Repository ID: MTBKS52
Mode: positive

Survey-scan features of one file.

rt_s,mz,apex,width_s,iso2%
508,186.965,3.6e1,12,-
508,497.320,1.5e1,8,-
508,243.899,9.1e0,7,-
509,159.972,1.0e1,8,-
509,130.970,3.8e1,14,-
510,467.279,1.0e1,5,-
511,113.020,1.3e1,4,-
511,114.975,1.3e1,3,-
511,155.004,3.2e1,7,-
514,128.954,4.5e1,8,-
514,201.016,3.1e1,5,-
515,184.988,1.2e1,3,-
515,241.891,1.7e1,3,-
515,112.522,9.1e0,4,-
516,100.510,1.9e1,11,-
517,265.110,1.6e1,4,-
517,110.019,2.1e1,5,-
517,102.093,2.0e1,5,-
518,115.972,1.6e1,5,-
518,128.958,4.3e1,7,-
518,185.990,1.8e1,4,-
519,182.992,3.1e1,5,-
519,111.988,1.6e1,9,-
520,139.996,2.0e1,12,-
522,111.523,1.5e1,20,-
522,112.964,9.1e0,5,-
524,186.967,3.2e1,2,-
524,142.970,1.3e1,7,-
524,201.016,2.6e1,8,-
526,143.963,1.2e1,9,-
526,155.002,3.4e1,17,-
527,337.284,1.2e1,6,-
527,159.973,1.2e1,2,-
528,275.212,3.1e1,6,-
529,201.023,2.3e1,5,-
529,110.023,3.3e1,19,-
530,155.004,3.0e1,5,-
533,182.987,2.4e1,7,-
533,241.891,1.7e1,5,-
535,139.991,2.6e1,7,-
535,128.957,5.0e1,18,-
535,102.089,1.4e1,4,-
536,100.513,2.2e1,51,-
536,111.982,1.7e1,3,-
536,186.966,3.0e1,7,-
536,154.997,2.6e1,4,-
537,130.974,3.5e1,8,-
537,115.971,1.9e1,14,-
538,184.994,1.2e1,8,-
539,440.106,1.2e1,4,-
540,112.020,4.7e1,70,-
540,201.012,2.8e1,10,-
540,827.274,1.1e1,6,-
540,486.109,4.4e1,4,-
540,366.040,1.8e1,4,-
541,489.245,2.6e1,5,-
541,142.963,1.0e1,6,-
541,102.097,2.2e1,5,-
541,390.191,1.5e1,4,-
542,281.117,3.4e1,9,-
542,369.179,3.0e1,8,-
542,147.071,1.7e1,6,-
542,792.412,1.4e1,5,-
542,275.204,1.5e1,3,-
542,268.129,1.3e1,5,-
543,155.006,3.4e1,7,-
543,475.270,3.1e1,4,-
543,389.195,6.0e1,7,-
543,370.177,1.4e1,3,-
543,143.970,1.3e1,8,-
543,159.975,1.0e1,4,-
544,419.238,4.7e1,7,-
544,130.975,2.9e1,4,-
544,486.110,3.9e1,4,-
544,425.144,3.0e1,4,-
544,222.053,9.1e0,6,-
545,281.110,3.4e1,6,-
545,102.092,2.0e1,6,-
546,111.982,1.6e1,5,-
546,106.079,1.1e1,3,-
546,425.147,2.4e1,13,-
547,102.097,2.3e1,6,-
547,115.969,1.8e1,7,-
548,433.255,4.7e1,6,-
548,410.179,2.7e1,4,-
548,143.966,1.4e1,3,-
549,121.068,4.5e1,3,-
550,129.065,9.1e0,2,-
551,486.117,3.3e1,6,-
551,155.003,2.8e1,8,-
551,419.234,3.8e1,13,-
551,389.190,2.7e1,5,-
552,433.246,4.7e1,6,-
552,111.986,1.3e1,7,-
552,112.962,1.2e1,7,-
553,201.011,2.4e1,6,-
553,185.991,1.2e1,4,-
554,128.960,3.3e1,5,-
554,489.121,1.3e1,6,-
554,158.010,1.0e1,7,-
554,128.957,3.8e1,33,-
554,487.102,1.6e1,4,-
555,433.257,4.5e1,4,-
555,486.106,2.4e1,5,-
555,102.093,1.6e1,8,-
556,184.988,1.4e1,8,-
556,466.230,5.6e1,4,-
556,186.972,2.7e1,5,-
556,410.179,2.1e1,5,-
557,139.987,2.7e1,3,-
557,101.077,1.2e1,5,-
557,147.071,9.8e0,3,-
558,111.985,2.3e1,7,-
560,186.963,2.5e1,6,-
560,172.001,1.3e1,8,-
563,130.971,3.3e1,25,-
563,115.969,1.9e1,14,-
563,155.000,3.6e1,14,-
564,112.519,1.1e1,6,-
565,182.993,2.5e1,6,-
565,143.961,1.8e1,8,-
568,100.511,2.4e1,5,-
568,139.993,2.4e1,6,-
569,100.513,2.5e1,25,-
571,128.956,3.9e1,3,-
571,111.524,1.7e1,15,-
572,201.015,3.1e1,23,-
572,130.973,3.4e1,8,-
573,159.976,1.3e1,2,-
574,241.890,1.9e1,5,-
574,142.970,1.3e1,7,-
575,128.958,3.1e1,4,-
575,102.096,2.2e1,13,-
575,112.522,1.2e1,8,-
576,110.021,3.3e1,14,-
577,182.991,2.9e1,9,-
577,115.971,1.7e1,5,-
577,153.979,9.1e0,4,-
577,143.968,2.0e1,10,-
577,184.984,1.7e1,4,-
578,275.201,2.6e1,5,-
578,241.897,2.0e1,4,-
579,113.022,1.0e1,6,-
580,111.988,1.9e1,8,-
580,142.964,9.2e0,4,-
581,100.510,1.4e1,5,-
582,185.997,1.8e1,3,-
582,139.989,2.3e1,3,-
584,183.087,3.9e1,2,-
584,111.986,1.4e1,5,-
586,155.003,3.1e1,5,-
586,139.993,2.4e1,6,-
586,112.527,9.6e0,4,-
587,183.088,2.9e1,8,-
588,128.956,3.3e1,6,-
588,169.983,1.3e1,4,-
588,275.213,1.2e1,6,-
589,114.979,1.1e1,4,-
589,184.989,2.2e1,11,-
590,145.954,1.0e1,5,-
591,101.072,1.0e1,7,-
591,241.892,1.6e1,2,-
592,143.964,1.9e1,9,-
592,130.974,3.3e1,16,-
593,115.972,1.5e1,4,-
593,387.194,1.0e1,5,-
593,155.001,2.7e1,4,-
594,139.992,2.9e1,3,-
594,111.525,1.8e1,29,-
594,141.002,1.7e1,3,-
595,143.963,1.5e1,4,-
595,111.989,1.5e1,9,-
596,155.004,3.2e1,8,-
597,415.227,4.8e1,9,-
597,140.997,1.0e1,4,-
597,112.969,1.7e1,3,-
597,102.091,9.8e0,5,-
598,446.266,2.7e1,4,-
598,112.521,1.1e1,16,-
599,128.956,3.7e1,15,-
599,183.082,2.0e1,5,-
599,137.983,9.1e0,3,-
601,112.020,6.1e1,41,-
601,113.969,5.6e1,27,-
601,143.965,2.5e1,5,-
601,184.990,1.6e1,4,-
602,182.987,3.2e1,3,-
602,186.966,2.4e1,7,-
603,100.514,2.2e1,8,-
606,241.898,1.5e1,4,-
606,113.019,1.0e1,8,-
608,110.023,3.2e1,35,-
608,135.123,2.2e1,5,-
608,130.974,2.6e1,13,-
608,191.187,2.4e1,7,-
608,241.894,1.4e1,6,-
609,346.303,5.1e1,8,-
609,337.248,4.7e1,4,-
609,169.978,1.0e1,8,-
609,415.226,3.5e1,7,-
609,733.317,1.6e1,7,-
610,354.281,4.9e1,4,-
610,139.993,2.9e1,9,-
610,115.973,2.1e1,8,-
610,128.954,2.8e1,5,-
610,701.354,1.5e1,7,-
611,695.419,4.9e1,3,-
611,677.382,3.2e1,6,-
611,102.096,1.6e1,27,-
611,515.335,2.6e1,7,-
611,390.328,1.9e1,5,-
611,706.349,1.5e1,7,-
612,705.339,2.0e1,7,-
612,366.153,3.6e1,7,-
612,297.248,1.8e1,6,-
612,159.976,9.5e0,7,-
613,571.244,1.6e1,7,-
613,704.329,1.5e1,6,-
613,262.240,9.6e0,7,-
613,695.411,4.4e1,4,-
613,140.961,1.0e1,7,-
613,112.961,9.1e0,4,-
614,391.340,1.4e1,6,-
614,568.246,1.3e1,4,-
614,705.824,9.2e0,6,-
614,368.160,3.2e1,10,-
614,155.002,2.7e1,9,-
615,346.302,5.0e1,4,-
615,111.527,1.8e1,7,-
615,201.013,1.8e1,9,-
615,404.354,3.6e1,8,-
615,191.188,1.3e1,3,-
616,381.272,3.3e1,10,-
616,100.511,2.5e1,20,-
616,186.964,2.3e1,3,-
616,112.523,1.0e1,9,-
617,115.969,2.1e1,10,-
617,130.975,2.0e1,12,-
617,1032.540,1.5e1,5,-
618,158.967,4.8e1,20,-
618,337.248,3.4e1,7,-
618,169.986,1.1e1,6,-
618,318.314,1.1e1,3,-
618,110.021,2.9e1,10,-
618,155.005,2.3e1,12,-
619,128.957,2.6e1,10,-
620,477.287,5.9e1,4,-
620,415.213,9.1e0,3,-
620,660.386,2.7e1,4,-
620,111.985,1.4e1,10,-
620,571.267,1.3e1,4,-
621,452.252,2.6e1,3,-
621,139.990,2.3e1,10,-
622,412.214,1.8e1,6,-
622,201.018,2.2e1,10,-
622,111.522,2.0e1,5,-
622,617.270,1.8e1,7,-
623,171.993,1.5e1,4,-
623,240.110,1.2e1,5,-
623,1033.554,1.1e1,5,-
625,1032.549,1.4e1,4,-
625,366.162,3.2e1,8,-
625,577.294,2.1e1,4,-
625,113.019,1.3e1,19,-
626,733.305,3.1e1,2,-
626,677.397,3.0e1,6,-
626,191.184,9.4e0,3,-
627,661.377,1.0e1,7,-
627,128.956,2.4e1,3,-
627,366.654,1.8e1,6,-
627,309.219,1.1e1,5,-
628,705.844,3.4e1,5,-
628,498.333,2.9e1,6,-
628,571.253,1.6e1,7,-
628,269.178,1.3e1,4,-
628,568.252,9.1e0,5,-
629,368.153,3.3e1,5,-
629,660.377,3.0e1,7,-
629,286.635,9.1e0,4,-
629,705.349,3.9e1,9,-
629,665.276,9.1e0,4,-
630,677.385,5.0e1,4,-
630,515.331,4.1e1,5,-
630,367.653,3.0e1,5,-
630,182.989,2.8e1,4,-
630,143.962,1.1e1,3,-
630,728.300,1.4e1,5,-
631,366.162,3.5e1,6,-
631,128.957,3.2e1,8,-
631,468.328,2.9e1,4,-
631,110.022,3.2e1,20,-
631,139.995,2.6e1,15,-
631,432.219,1.1e1,3,-
632,111.523,1.7e1,11,-
632,404.341,1.7e1,5,-
632,390.346,1.6e1,5,-
632,101.073,1.3e1,3,-
633,113.970,4.8e1,14,-
634,143.965,1.9e1,3,-
636,102.095,1.7e1,17,-
636,412.221,2.0e1,7,-
636,286.126,1.1e1,3,-
636,243.223,1.0e1,5,-
637,275.216,1.6e1,4,-
637,184.990,1.5e1,7,-
638,241.887,1.3e1,7,-
638,452.247,3.9e1,5,-
639,186.960,2.0e1,6,-
640,115.971,2.0e1,24,-
640,201.014,2.0e1,7,-
640,540.323,1.9e1,6,-
640,158.006,1.2e1,3,-
641,182.989,2.2e1,4,-
641,185.991,9.6e0,3,-
642,112.523,1.7e1,13,-
642,367.656,1.4e1,4,-
642,112.965,9.1e0,7,-
642,617.262,1.5e1,6,-
644,111.988,1.2e1,3,-
644,354.284,3.7e1,4,-
644,261.234,2.4e1,4,-
644,336.274,1.8e1,6,-
645,158.967,5.1e1,13,-
645,700.371,2.8e1,6,-
645,185.997,1.4e1,6,-
647,577.286,4.5e1,7,-
648,184.990,2.1e1,12,-
649,128.957,2.8e1,9,-
649,351.164,1.4e1,4,-
649,100.513,2.8e1,25,-
649,492.280,2.7e1,7,-
650,201.017,2.3e1,5,-
650,182.985,2.7e1,11,-
650,110.021,2.6e1,8,-
651,112.964,1.1e1,5,-
651,158.971,3.6e1,6,-
651,100.515,2.2e1,4,-
652,143.966,2.1e1,9,-
652,241.896,1.5e1,6,-
653,577.285,3.1e1,10,-
653,110.023,2.8e1,18,-
656,259.218,1.6e1,4,-
656,696.401,1.1e1,3,-
657,112.521,1.6e1,11,-
657,145.965,1.0e1,5,-
657,229.056,9.1e0,4,-
657,506.275,3.4e1,5,-
657,307.199,1.2e1,9,-
657,169.981,1.0e1,5,-
658,561.187,2.3e1,5,-
658,300.983,1.3e1,8,-
659,139.991,2.9e1,4,-
659,469.142,1.1e1,4,-
659,506.267,2.9e1,8,-
659,521.277,1.2e1,4,-
659,159.973,1.0e1,4,-
660,102.096,2.2e1,7,-
660,527.251,4.3e1,6,-
660,559.187,3.1e1,13,-
661,561.194,2.4e1,6,-
662,278.228,5.4e1,11,-
662,115.969,1.4e1,4,-
663,113.969,5.1e1,58,-
663,158.968,4.8e1,6,-
663,139.994,3.2e1,2,-
664,366.384,1.8e1,5,-
664,578.272,9.9e0,5,-
664,182.985,2.0e1,4,-
664,241.215,9.1e0,5,-
665,128.958,2.5e1,21,-
666,337.287,5.7e1,5,-
666,527.242,3.1e1,4,-
666,535.236,9.2e0,4,-
666,480.315,4.2e1,5,-
666,632.212,3.4e1,5,-
666,494.335,2.7e1,6,-
666,637.212,2.1e1,3,-
666,982.556,2.1e1,5,-
666,223.995,9.3e0,5,-
667,100.514,3.7e1,10,-
667,100.013,1.1e1,4,-
667,101.075,1.0e1,4,-
667,452.261,6.0e1,3,-
667,619.268,2.6e1,4,-
667,113.018,1.4e1,15,-
667,983.533,1.4e1,6,-
668,287.634,1.8e1,7,-
668,158.969,3.7e1,4,-
668,601.277,2.9e1,6,-
668,596.315,2.9e1,11,-
668,620.282,1.3e1,6,-
668,140.999,1.2e1,4,-
669,506.274,2.6e1,4,-
669,500.303,1.1e1,4,-
669,619.256,3.0e1,8,-
670,240.104,2.3e1,7,-
670,278.637,1.1e1,5,-
671,542.334,3.0e1,7,-
671,110.021,2.8e1,8,-
671,184.988,2.0e1,5,-
